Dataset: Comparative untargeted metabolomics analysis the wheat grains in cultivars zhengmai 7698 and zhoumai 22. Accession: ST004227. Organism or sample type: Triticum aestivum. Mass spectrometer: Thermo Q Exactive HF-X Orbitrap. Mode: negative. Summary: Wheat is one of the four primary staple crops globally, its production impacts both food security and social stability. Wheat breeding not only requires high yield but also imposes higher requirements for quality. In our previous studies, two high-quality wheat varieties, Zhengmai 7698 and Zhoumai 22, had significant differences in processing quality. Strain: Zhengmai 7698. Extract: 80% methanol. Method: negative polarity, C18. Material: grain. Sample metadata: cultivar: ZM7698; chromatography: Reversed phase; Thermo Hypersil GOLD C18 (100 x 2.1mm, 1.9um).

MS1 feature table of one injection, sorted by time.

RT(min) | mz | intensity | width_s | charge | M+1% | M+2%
10.23 | 313.2386 | 1.2e6 | 5 | - | - | -
10.24 | 578.8692 | 2.5e6 | 17 | - | - | -
10.24 | 362.9409 | 1.7e6 | 17 | 1 | 19 | -
10.24 | 786.8432 | 1.5e6 | 15 | 1 | 34 | -
10.24 | 630.8864 | 1.3e6 | 16 | - | - | -
10.24 | 294.9532 | 1.2e6 | 18 | - | - | -
10.24 | 439.3217 | 1.1e6 | 6 | 1 | 38 | -
10.25 | 446.9060 | 4.7e6 | 17 | - | - | -
10.25 | 325.2748 | 3.4e6 | 5 | 1 | 21 | -
10.25 | 623.4440 | 2.0e6 | 9 | - | - | -
10.25 | 986.4577 | 1.4e6 | 15 | - | - | -
10.25 | 690.8798 | 1.2e6 | 14 | - | - | -
10.26 | 369.3374 | 3.2e6 | 9 | 1 | 29 | -
10.26 | 996.8228 | 1.8e6 | 15 | - | - | -
10.26 | 562.8988 | 1.5e6 | 15 | - | - | -
10.26 | 494.9110 | 1.4e6 | 17 | - | - | -
10.26 | 426.9233 | 1.4e6 | 17 | - | - | -
10.27 | 792.8608 | 7.5e6 | 15 | 1 | 18 | -
10.27 | 514.8933 | 5.0e6 | 16 | - | - | -
10.27 | 582.8810 | 4.5e6 | 17 | 1 | 13 | -
10.27 | 860.8480 | 4.5e6 | 15 | 1 | 16 | -
10.27 | 397.3322 | 3.5e6 | 5 | 1 | 25 | -
10.27 | 928.8357 | 3.0e6 | 14 | - | - | -
10.27 | 718.8560 | 2.2e6 | 16 | - | - | -
10.27 | 646.8569 | 1.8e6 | 16 | - | - | -
10.27 | 758.8672 | 1.6e6 | 14 | - | - | -
10.27 | 919.4748 | 1.2e6 | 16 | 1 | 33 | -
10.28 | 831.5959 | 3.1e6 | 22 | 1 | 33 | -
10.28 | 568.3606 | 2.5e6 | 6 | 1 | 27 | -
10.28 | 874.4835 | 2.4e6 | 7 | 1 | 47 | -
10.28 | 1010.4590 | 1.2e6 | 6 | 1 | 53 | -
10.28 | 826.8548 | 1.2e6 | 15 | - | - | -
10.28 | 248.9544 | 1.2e6 | 20 | - | - | -
10.29 | 454.9272 | 1.4e6 | 17 | - | - | -
10.30 | 443.3167 | 2.1e6 | 6 | 1 | 39 | -
10.31 | 806.4962 | 7.2e6 | 8 | 1 | 54 | -
10.31 | 830.5924 | 6.1e6 | 30 | - | - | -
10.31 | 745.5033 | 4.8e6 | 28 | 1 | 43 | 12
10.31 | 567.3516 | 4.0e6 | 5 | - | - | -
10.31 | 423.2520 | 2.7e6 | 6 | 1 | 24 | -
10.31 | 343.2853 | 2.5e6 | 5 | 1 | 18 | -
10.31 | 942.4710 | 1.9e6 | 7 | 1 | 41 | 24
10.31 | 522.9146 | 1.4e6 | 17 | - | - | -
10.31 | 635.3392 | 1.2e6 | 5 | 1 | 52 | -
10.31 | 551.3357 | 1.1e6 | 6 | 1 | 39 | -
10.31 | 898.5800 | 1.0e6 | 18 | 1 | 43 | -
10.32 | 367.2466 | 3.1e6 | 5 | 1 | 18 | -
10.32 | 817.5147 | 1.4e6 | 11 | 1 | 56 | -
10.32 | 770.5710 | 1.4e6 | 20 | - | - | -
10.32 | 765.5163 | 1.1e6 | 9 | - | - | -
10.33 | 355.3219 | 2.5e6 | 5 | 1 | 26 | -
10.33 | 935.1079 | 1.5e6 | 4 | 1 | 35 | -
10.36 | 385.1909 | 5.9e6 | 8 | 1 | 20 | -
10.36 | 579.3306 | 4.1e6 | 6 | 1 | 29 | -
10.36 | 1151.6145 | 1.9e6 | 5 | 1 | 59 | -
10.36 | 711.5057 | 1.5e6 | 8 | - | - | -
10.36 | 415.3583 | 1.4e6 | 7 | 1 | 37 | -
10.36 | 791.7618 | 1.3e6 | 5 | 1 | 44 | -
10.36 | 369.2132 | 1.2e6 | 8 | 1 | 37 | -
10.36 | 479.3744 | 1.1e6 | 11 | - | - | -
10.36 | 730.5479 | 1.0e6 | 9 | 1 | 52 | -
10.37 | 805.4054 | 6.0e6 | 6 | 1 | 41 | 12
10.37 | 457.3325 | 5.4e6 | 5 | 1 | 32 | -
10.37 | 661.4691 | 5.2e6 | 5 | 1 | 47 | 10
10.37 | 301.2384 | 4.3e6 | 5 | 1 | 16 | -
10.37 | 811.6779 | 2.9e6 | 5 | 1 | 54 | -
10.37 | 1083.6271 | 2.5e6 | 5 | 1 | 50 | 24
10.37 | 453.1785 | 2.2e6 | 8 | 1 | 23 | -
10.37 | 595.4258 | 1.7e6 | 6 | 1 | 39 | -
10.37 | 1225.8744 | 1.6e6 | 5 | 1 | 94 | 39
10.37 | 1293.8614 | 1.4e6 | 5 | 1 | 73 | -
10.37 | 663.4139 | 1.4e6 | 5 | 1 | 36 | -
10.37 | 624.5579 | 1.2e6 | 8 | - | - | -
10.38 | 947.6526 | 5.2e6 | 5 | 1 | 54 | 16
10.38 | 879.6656 | 4.3e6 | 5 | 1 | 62 | 17
10.38 | 355.1582 | 3.6e6 | 6 | 1 | 21 | -
10.38 | 1015.6401 | 3.5e6 | 5 | 1 | 54 | 17
10.38 | 756.5996 | 2.1e6 | 9 | 1 | 45 | -
10.38 | 112.9871 | 1.9e6 | 5 | - | - | -
10.38 | 1157.8863 | 1.8e6 | 4 | 1 | 79 | -
10.38 | 683.4736 | 1.7e6 | 9 | - | - | -
10.38 | 511.4734 | 1.3e6 | 4 | 1 | 46 | -
10.38 | 413.3426 | 1.3e6 | 5 | - | - | -
10.38 | 681.4594 | 1.1e6 | 6 | 1 | 41 | -
10.38 | 1361.8486 | 1.1e6 | 5 | 1 | 59 | -
10.38 | 449.1667 | 1.0e6 | 6 | - | - | -
10.39 | 132.9223 | 3.3e6 | 8 | - | - | -
10.39 | 313.1918 | 2.2e6 | 6 | - | - | -
10.39 | 687.6305 | 2.1e6 | 5 | 1 | 46 | -
10.39 | 1219.6004 | 1.3e6 | 6 | - | - | -
10.39 | 517.1539 | 1.1e6 | 8 | - | - | -
10.40 | 873.3929 | 4.2e6 | 7 | 1 | 42 | -
10.40 | 941.3801 | 2.7e6 | 8 | 1 | 50 | 13
10.40 | 381.3375 | 1.3e6 | 11 | 1 | 30 | -
10.41 | 477.3949 | 7.2e6 | 11 | 1 | 37 | 7
10.41 | 1009.3674 | 2.0e6 | 8 | - | - | -
10.41 | 521.1659 | 1.7e6 | 9 | 1 | 24 | -
10.41 | 373.0450 | 1.3e6 | 5 | - | - | -
10.41 | 299.0259 | 1.3e6 | 5 | - | - | -
10.41 | 1077.3560 | 1.2e6 | 8 | - | - | -
10.41 | 225.0074 | 1.1e6 | 6 | - | - | -
10.42 | 663.1575 | 8.1e6 | 9 | 1 | 25 | -
10.42 | 589.1535 | 1.6e6 | 9 | - | - | -
10.42 | 757.4150 | 1.0e6 | 7 | - | - | -
10.43 | 731.1451 | 6.0e6 | 10 | 1 | 25 | 7
10.43 | 725.1281 | 1.0e6 | 10 | - | - | -
10.44 | 459.2132 | 6.9e6 | 6 | 1 | 22 | -
10.44 | 799.1330 | 5.1e6 | 10 | 1 | 28 | -
10.44 | 867.1199 | 2.4e6 | 7 | 1 | 28 | -
10.44 | 341.3061 | 2.2e6 | 5 | 1 | 26 | -
10.44 | 721.5031 | 2.0e6 | 7 | 1 | 54 | -
10.44 | 353.3061 | 2.0e6 | 5 | 1 | 25 | -
10.44 | 1003.0947 | 1.1e6 | 5 | - | - | -
10.45 | 423.2908 | 1.7e6 | 8 | 1 | 35 | -
10.45 | 874.4830 | 1.2e6 | 8 | - | - | -
10.46 | 321.2105 | 4.2e6 | 6 | 1 | 21 | -
10.47 | 809.5151 | 1.3e6 | 13 | - | - | -
10.47 | 527.2004 | 1.3e6 | 6 | - | - | -
10.47 | 876.4972 | 1.1e6 | 11 | - | - | -
10.47 | 575.4688 | 1.0e6 | 6 | 1 | 34 | -
10.48 | 717.5262 | 3.2e6 | 15 | 1 | 28 | -
10.48 | 1037.4816 | 3.2e6 | 10 | 1 | 59 | 19
10.48 | 423.3095 | 3.2e6 | 5 | 1 | 22 | 53
10.48 | 1105.4689 | 2.0e6 | 9 | - | - | -
10.49 | 969.4937 | 4.6e6 | 13 | 1 | 48 | 17
10.49 | 1173.4559 | 1.4e6 | 8 | 1 | 62 | -
10.49 | 391.3227 | 1.2e6 | 5 | - | - | -
10.49 | 1241.4418 | 1.1e6 | 8 | 1 | 46 | -
10.49 | 389.3062 | 5.6e6 | 5 | 1 | 29 | -
10.49 | 928.8353 | 2.9e6 | 8 | 1 | 19 | -
10.49 | 690.8800 | 1.6e6 | 6 | - | - | -
10.49 | 714.8446 | 1.5e6 | 7 | - | - | -
10.49 | 630.8864 | 1.5e6 | 8 | - | - | -
10.49 | 786.8435 | 1.4e6 | 8 | 1 | 35 | -
10.49 | 826.8552 | 1.2e6 | 8 | - | - | -
10.50 | 403.3065 | 8.4e6 | 5 | 1 | 23 | -
10.50 | 742.5341 | 2.7e6 | 22 | - | - | -
10.50 | 758.8673 | 1.7e6 | 7 | - | - | -
10.51 | 808.5109 | 3.1e6 | 15 | - | - | -
10.51 | 541.2701 | 2.7e6 | 7 | 1 | 36 | -
10.52 | 313.0787 | 2.3e6 | 20 | 1 | 22 | -
10.52 | 653.5006 | 1.5e6 | 12 | - | - | -
10.52 | 166.0395 | 1.5e6 | 6 | - | - | -
10.53 | 780.4815 | 1.6e6 | 13 | 1 | 48 | -
10.55 | 443.2475 | 5.7e6 | 5 | 1 | 35 | 9
10.55 | 508.3407 | 5.5e6 | 6 | 1 | 31 | -
10.55 | 393.2624 | 1.2e6 | 5 | - | - | -
10.55 | 359.1535 | 1.2e6 | 5 | - | - | -
10.55 | 669.4518 | 1.0e6 | 12 | 1 | 44 | -
10.56 | 325.2748 | 4.4e6 | 6 | 1 | 23 | -
10.56 | 563.3358 | 1.6e6 | 6 | - | - | -
10.56 | 917.6221 | 1.3e6 | 9 | 1 | 51 | -
10.56 | 636.3502 | 1.3e6 | 8 | 1 | 31 | -
10.57 | 963.6266 | 2.0e6 | 12 | 1 | 50 | 21
10.58 | 585.4868 | 6.4e6 | 4 | 1 | 43 | 9
10.58 | 825.1492 | 4.6e6 | 8 | 1 | 31 | 8
10.58 | 740.5680 | 3.8e6 | 8 | 1 | 43 | 12
10.58 | 721.4624 | 3.8e6 | 4 | 1 | 45 | 12
10.58 | 789.4492 | 3.8e6 | 4 | 1 | 48 | -
10.58 | 411.2065 | 3.6e6 | 6 | 1 | 22 | -
10.58 | 857.4366 | 2.9e6 | 4 | 1 | 50 | -
10.58 | 925.4244 | 2.3e6 | 5 | 1 | 43 | 13
10.58 | 961.1228 | 1.6e6 | 8 | - | - | -
10.58 | 1137.7573 | 1.5e6 | 4 | 1 | 53 | -
10.58 | 1061.3991 | 1.5e6 | 5 | 1 | 53 | -
10.58 | 479.1942 | 1.4e6 | 6 | 1 | 25 | -
10.58 | 339.2078 | 1.3e6 | 5 | - | - | -
10.58 | 459.3478 | 1.2e6 | 13 | 1 | 38 | -
10.58 | 615.1695 | 1.2e6 | 6 | - | - | -
10.58 | 547.1818 | 1.2e6 | 6 | - | - | -
10.58 | 381.1740 | 1.2e6 | 6 | 1 | 39 | -
10.59 | 689.1736 | 7.5e6 | 7 | 1 | 30 | 7
10.59 | 757.1613 | 5.4e6 | 7 | 1 | 30 | 10
10.59 | 653.4743 | 3.9e6 | 4 | 1 | 56 | 10
10.59 | 327.2541 | 2.4e6 | 6 | 1 | 24 | -
10.59 | 993.4114 | 1.6e6 | 5 | 1 | 50 | -
10.59 | 786.5740 | 1.2e6 | 10 | 1 | 46 | -
10.60 | 395.3530 | 5.7e6 | 9 | 1 | 28 | -
10.60 | 112.9819 | 1.9e6 | 3 | - | - | -
10.61 | 893.1363 | 2.8e6 | 8 | 1 | 32 | -
10.62 | 764.5245 | 2.7e6 | 14 | 1 | 49 | -
10.62 | 892.5330 | 1.8e6 | 15 | 1 | 50 | -
10.62 | 407.2476 | 1.3e6 | 4 | 1 | 34 | -
10.65 | 281.2342 | 1.7e6 | 8 | - | - | -
10.66 | 639.5575 | 2.6e6 | 4 | 1 | 40 | -
10.67 | 371.2955 | 5.2e6 | 4 | 1 | 32 | -
10.68 | 283.2643 | 3.1e6 | 5 | 1 | 25 | -
10.68 | 339.2904 | 2.2e6 | 5 | 1 | 26 | -
10.68 | 773.5883 | 2.0e6 | 7 | 1 | 60 | 24
10.68 | 341.3062 | 2.0e6 | 5 | 1 | 28 | -
10.68 | 461.3636 | 1.0e6 | 6 | 1 | 33 | -
10.69 | 393.2778 | 4.1e6 | 5 | 1 | 23 | 30
10.69 | 687.5057 | 2.0e6 | 9 | - | - | -
10.69 | 253.2171 | 1.1e6 | 6 | - | - | -
10.70 | 661.4691 | 4.3e6 | 6 | 1 | 49 | 11
10.70 | 575.4110 | 1.8e6 | 8 | - | - | -
10.70 | 763.5783 | 1.6e6 | 9 | 1 | 32 | -
10.70 | 609.5581 | 1.2e6 | 11 | 1 | 40 | -
10.71 | 591.4422 | 7.9e6 | 16 | - | - | -
10.72 | 716.5688 | 8.3e6 | 9 | 1 | 45 | 12
10.73 | 762.5743 | 3.4e6 | 9 | - | - | -
10.74 | 624.5580 | 1.2e6 | 11 | - | - | -
10.75 | 313.2750 | 3.4e6 | 5 | 1 | 19 | -
10.76 | 913.5847 | 1.4e6 | 5 | 1 | 65 | -
10.77 | 592.4456 | 3.7e6 | 15 | - | - | -
10.77 | 594.3782 | 2.6e6 | 7 | 1 | 39 | -
10.77 | 534.3565 | 1.0e6 | 8 | 1 | 37 | -
10.78 | 623.4532 | 3.2e6 | 8 | 1 | 38 | -
10.78 | 791.5323 | 3.0e6 | 11 | 1 | 52 | 16
10.78 | 576.5000 | 2.1e6 | 7 | 1 | 40 | -
10.78 | 629.3851 | 1.7e6 | 5 | 1 | 46 | -
10.78 | 622.5053 | 1.6e6 | 8 | 1 | 51 | -
10.82 | 915.5999 | 1.7e6 | 6 | 1 | 59 | -
10.83 | 969.4936 | 4.2e6 | 11 | 1 | 50 | -
10.83 | 269.2486 | 4.2e6 | 5 | - | - | -
10.83 | 1037.4813 | 3.9e6 | 10 | 1 | 43 | 16
10.83 | 337.2362 | 3.4e6 | 5 | 1 | 20 | -
10.83 | 1105.4682 | 2.4e6 | 11 | 1 | 53 | -
10.83 | 899.4904 | 2.0e6 | 9 | 1 | 54 | -
10.83 | 851.5298 | 1.8e6 | 9 | 1 | 49 | -
10.83 | 1173.4548 | 1.6e6 | 11 | - | - | -
10.83 | 659.4296 | 1.5e6 | 12 | - | - | -
10.83 | 541.1988 | 1.4e6 | 4 | - | - | -
10.83 | 1241.4418 | 1.1e6 | 12 | 1 | 57 | -
10.83 | 766.8600 | 1.0e6 | 38 | - | - | -
10.83 | 609.1868 | 1.0e6 | 4 | - | - | -
10.84 | 121.0283 | 5.6e6 | 4 | - | - | -
10.84 | 351.3269 | 1.7e6 | 8 | 1 | 28 | -
10.86 | 307.2643 | 2.4e6 | 8 | - | - | -
10.86 | 593.4790 | 1.3e6 | 6 | 1 | 52 | -
10.87 | 814.6057 | 1.8e6 | 12 | 1 | 60 | -
10.87 | 701.4964 | 1.3e6 | 12 | - | - | -
10.88 | 1063.6513 | 1.9e6 | 5 | 1 | 68 | 26
10.88 | 418.2447 | 1.4e6 | 7 | - | - | -
10.88 | 485.2284 | 1.2e6 | 7 | - | - | -
10.88 | 738.4085 | 1.0e6 | 8 | - | - | -
10.89 | 116.9197 | 2.8e6 | 17 | - | - | -
10.91 | 716.5241 | 8.5e6 | 6 | 1 | 39 | 12
10.91 | 417.2412 | 5.0e6 | 8 | - | - | -
10.91 | 385.9388 | 4.4e6 | 45 | - | - | -
10.91 | 510.8815 | 4.0e6 | 43 | 1 | 10 | -
10.91 | 457.4052 | 3.2e6 | 9 | 1 | 31 | -
10.91 | 411.3843 | 2.8e6 | 6 | 1 | 26 | -
10.91 | 974.7221 | 2.5e6 | 6 | 1 | 58 | 24
10.91 | 376.9033 | 1.3e6 | 46 | - | - | -
10.91 | 841.5139 | 1.1e6 | 10 | - | - | -
10.92 | 768.6000 | 6.0e6 | 11 | 1 | 48 | 17
10.92 | 578.8691 | 3.9e6 | 37 | 1 | 15 | 38
10.92 | 730.5035 | 2.8e6 | 6 | 1 | 41 | -
10.92 | 419.3530 | 2.4e6 | 9 | 1 | 30 | -
10.92 | 562.8986 | 2.0e6 | 38 | - | - | -
10.92 | 1132.7967 | 1.7e6 | 11 | - | - | -
10.92 | 696.6151 | 1.7e6 | 26 | - | - | -
10.93 | 374.9066 | 3.6e6 | 50 | - | - | -
10.93 | 700.4930 | 2.8e6 | 13 | - | - | -
10.93 | 714.8444 | 2.2e6 | 35 | - | - | -
10.93 | 769.5037 | 2.0e6 | 6 | 1 | 47 | -
10.93 | 131.9433 | 1.8e6 | 41 | - | - | -
10.93 | 494.9110 | 1.8e6 | 44 | - | - | -
10.93 | 743.4868 | 1.5e6 | 6 | 1 | 46 | -
10.93 | 738.8816 | 1.4e6 | 6 | 1 | 49 | -
10.93 | 433.3320 | 1.3e6 | 4 | - | - | -
10.93 | 726.8777 | 1.3e6 | 37 | - | - | -
10.93 | 998.7218 | 1.2e6 | 5 | 1 | 62 | -
10.93 | 471.3449 | 1.2e6 | 5 | - | - | -
10.94 | 825.5757 | 7.1e6 | 11 | 1 | 47 | 15
10.94 | 132.9224 | 6.9e6 | 43 | - | - | -
10.94 | 442.8940 | 3.5e6 | 46 | - | - | -
10.94 | 318.9520 | 2.3e6 | 60 | - | - | -
10.94 | 503.2831 | 1.7e6 | 5 | 1 | 47 | -
10.95 | 657.8890 | 3.4e6 | 43 | 1 | 39 | -
10.95 | 238.9314 | 2.5e6 | 85 | - | - | -
10.95 | 479.3562 | 2.3e6 | 11 | - | - | -
10.95 | 623.4535 | 2.2e6 | 5 | 1 | 47 | -
10.95 | 793.8641 | 2.1e6 | 35 | - | - | -
10.95 | 308.9160 | 2.0e6 | 45 | - | - | -
10.95 | 386.9397 | 1.7e6 | 56 | - | - | -
10.95 | 113.9251 | 1.3e6 | 42 | - | - | -
10.95 | 604.8719 | 1.1e6 | 48 | - | - | -
10.95 | 863.7861 | 1.0e6 | 6 | 1 | 71 | -
10.96 | 403.3338 | 3.9e6 | 5 | - | - | -
10.96 | 698.8735 | 1.7e6 | 35 | - | - | -
10.96 | 782.8320 | 1.6e6 | 34 | - | - | -
10.96 | 221.6032 | 1.4e6 | 12 | - | - | -
10.96 | 512.8785 | 1.2e6 | 43 | - | - | -
10.97 | 505.4265 | 3.4e6 | 8 | 1 | 33 | -
10.97 | 630.8863 | 2.1e6 | 37 | - | - | -
10.97 | 426.9232 | 1.8e6 | 45 | - | - | -
10.97 | 444.8911 | 1.2e6 | 43 | - | - | -
10.97 | 443.3159 | 1.2e6 | 4 | - | - | -
10.97 | 1214.4195 | 1.1e6 | 18 | - | - | -
10.97 | 700.5365 | 1.0e6 | 7 | 1 | 43 | -
10.98 | 928.8354 | 6.6e6 | 32 | - | - | -
10.98 | 489.2778 | 5.7e6 | 6 | 1 | 33 | -
10.98 | 605.4063 | 5.0e6 | 5 | 1 | 42 | 13
10.98 | 996.8228 | 4.5e6 | 14 | 1 | 19 | -
10.98 | 758.8667 | 4.4e6 | 12 | - | - | -
10.98 | 826.8546 | 4.0e6 | 12 | 1 | 14 | -
10.98 | 690.8794 | 4.0e6 | 12 | 1 | 13 | -
10.98 | 646.8569 | 2.8e6 | 43 | - | - | -
10.98 | 894.8418 | 2.7e6 | 10 | 1 | 22 | -
10.98 | 1064.8099 | 2.7e6 | 16 | - | - | -
10.98 | 962.8285 | 2.6e6 | 2 | - | - | -
10.98 | 283.1104 | 2.4e6 | 5 | - | - | -
10.98 | 622.8920 | 2.1e6 | 5 | - | - | -
10.98 | 283.2642 | 1.9e6 | 5 | - | - | -
10.98 | 1030.8161 | 1.6e6 | 7 | - | - | -
10.98 | 789.8517 | 1.4e6 | 4 | - | - | -
10.98 | 1200.7840 | 1.3e6 | 2 | - | - | -
10.98 | 759.3683 | 1.2e6 | 5 | - | - | -
10.98 | 827.3558 | 1.2e6 | 13 | - | - | -
10.98 | 895.3433 | 1.1e6 | 8 | 2 | 58 | -
10.98 | 360.9742 | 1.0e6 | 57 | - | - | -
10.99 | 1078.4448 | 1.9e6 | 20 | 1 | 52 | -
11.01 | 1146.4327 | 1.4e6 | 17 | 1 | 58 | -
11.01 | 431.3529 | 1.3e6 | 11 | - | - | -
11.02 | 874.4834 | 5.9e6 | 17 | 1 | 52 | -
11.02 | 942.4708 | 4.5e6 | 17 | 1 | 50 | 14
11.02 | 840.6577 | 3.8e6 | 10 | 1 | 55 | -
11.02 | 1010.4582 | 3.1e6 | 17 | 1 | 52 | -
11.02 | 165.0547 | 1.8e6 | 6 | - | - | -
11.04 | 397.3321 | 1.2e6 | 4 | - | - | -
11.04 | 295.2641 | 1.2e6 | 5 | - | - | -
11.06 | 1029.5984 | 4.2e6 | 8 | 1 | 61 | 19
11.06 | 886.6635 | 1.2e6 | 8 | 1 | 53 | -
11.06 | 608.5267 | 2.6e6 | 10 | 1 | 45 | -
11.06 | 661.5057 | 1.3e6 | 10 | 1 | 42 | -
11.06 | 562.5206 | 1.2e6 | 9 | 1 | 43 | -
11.06 | 1097.5850 | 1.1e6 | 9 | 1 | 60 | 26
11.07 | 393.3012 | 3.0e6 | 5 | 1 | 24 | -
11.07 | 1001.6075 | 1.3e6 | 7 | 1 | 68 | 24
11.08 | 489.3587 | 3.1e6 | 7 | 1 | 35 | -
11.08 | 1174.7647 | 2.3e6 | 7 | - | - | -
11.08 | 955.6006 | 1.9e6 | 7 | 1 | 56 | 22
11.09 | 112.9816 | 1.8e6 | 3 | - | - | -
11.09 | 248.9544 | 1.1e6 | 11 | - | - | -
11.09 | 181.9757 | 1.0e6 | 110 | - | - | -
11.10 | 819.5294 | 2.2e6 | 6 | 1 | 52 | 18
11.10 | 224.0270 | 1.8e6 | 12 | - | - | -
11.11 | 239.0595 | 5.8e6 | 7 | - | - | -
11.11 | 1173.7611 | 3.0e6 | 7 | - | - | -
11.11 | 225.0249 | 1.6e6 | 8 | - | - | -
11.11 | 826.5278 | 1.6e6 | 6 | 1 | 49 | -
11.14 | 447.3843 | 1.3e6 | 5 | 1 | 31 | -
11.15 | 451.3410 | 2.0e6 | 6 | 1 | 30 | -
11.15 | 813.4908 | 1.4e6 | 8 | 1 | 42 | -
11.16 | 395.2777 | 3.3e6 | 5 | 1 | 27 | -
11.17 | 937.5904 | 4.3e6 | 7 | 1 | 65 | 22
11.17 | 1051.5832 | 1.8e6 | 7 | 1 | 64 | 26
11.17 | 281.2849 | 1.3e6 | 5 | - | - | -
11.19 | 367.3582 | 5.4e6 | 8 | 1 | 26 | -
11.19 | 693.4949 | 1.7e6 | 5 | 1 | 41 | -
11.20 | 429.3738 | 3.5e6 | 7 | 1 | 33 | -
11.21 | 672.4701 | 1.4e6 | 20 | 1 | 30 | -
11.22 | 419.3169 | 4.2e6 | 5 | 1 | 30 | -
11.22 | 693.4508 | 2.3e6 | 18 | 1 | 44 | -
11.22 | 212.9987 | 1.2e6 | 81 | - | - | -
11.23 | 777.5531 | 3.4e6 | 9 | 1 | 51 | 19
11.24 | 555.2142 | 7.5e6 | 5 | 1 | 25 | 5
11.24 | 487.2268 | 7.0e6 | 5 | 1 | 23 | 4
11.24 | 1061.8250 | 4.9e6 | 5 | 1 | 59 | 24
11.24 | 623.2019 | 4.6e6 | 5 | 1 | 29 | -
11.24 | 691.1896 | 4.3e6 | 5 | 1 | 29 | -
11.24 | 671.4666 | 3.6e6 | 19 | - | - | -
11.24 | 759.1770 | 3.5e6 | 5 | 1 | 31 | -
11.24 | 743.4877 | 3.1e6 | 19 | 1 | 49 | -
11.24 | 827.1648 | 2.9e6 | 5 | 1 | 30 | -
11.24 | 589.5181 | 1.7e6 | 4 | 1 | 34 | -
11.24 | 895.1515 | 1.7e6 | 5 | 1 | 31 | -
11.24 | 413.2222 | 1.6e6 | 5 | - | - | -
11.24 | 813.5301 | 1.4e6 | 8 | 1 | 50 | 38
11.24 | 891.5459 | 1.3e6 | 9 | 1 | 51 | -
11.24 | 963.1395 | 1.1e6 | 5 | 1 | 34 | -
11.25 | 419.2393 | 5.5e6 | 5 | 1 | 24 | -
11.25 | 329.2698 | 1.2e6 | 5 | - | - | -
11.26 | 437.3637 | 3.8e6 | 10 | 1 | 31 | -
11.26 | 397.2446 | 1.4e6 | 5 | 1 | 35 | -
11.28 | 112.9870 | 1.4e6 | 5 | - | - | -
11.29 | 403.3217 | 1.0e6 | 7 | - | - | -
11.30 | 577.4267 | 3.9e6 | 14 | 1 | 41 | -
11.30 | 758.4985 | 1.5e6 | 12 | 1 | 44 | -
11.31 | 397.3322 | 1.4e6 | 6 | 1 | 31 | -
11.33 | 566.9035 | 2.6e6 | 13 | 1 | 24 | -
11.33 | 498.9161 | 2.5e6 | 13 | - | - | -
11.33 | 1074.5111 | 1.1e6 | 9 | 1 | 44 | -
11.34 | 353.3062 | 2.5e6 | 6 | 1 | 27 | -
11.35 | 339.3268 | 5.0e6 | 7 | 1 | 22 | -
11.35 | 634.8913 | 1.9e6 | 14 | 1 | 25 | -
11.35 | 1006.5234 | 1.6e6 | 11 | 1 | 45 | -
11.36 | 939.5393 | 1.5e6 | 11 | - | - | -
11.36 | 754.5039 | 1.4e6 | 9 | 1 | 43 | -
11.36 | 702.8787 | 1.3e6 | 13 | - | - | -
11.38 | 473.4001 | 1.6e6 | 7 | 1 | 39 | -
11.39 | 362.9410 | 8.3e6 | 16 | 1 | 18 | 13
11.39 | 226.9657 | 6.5e6 | 20 | 1 | 12 | 17
11.39 | 294.9534 | 6.5e6 | 18 | 1 | 16 | 16
11.39 | 870.5488 | 6.0e6 | 12 | 1 | 53 | -
11.39 | 563.5524 | 1.5e6 | 9 | - | - | -
11.40 | 430.9283 | 2.9e6 | 15 | 1 | 24 | 17
11.40 | 938.5366 | 2.7e6 | 9 | - | - | -
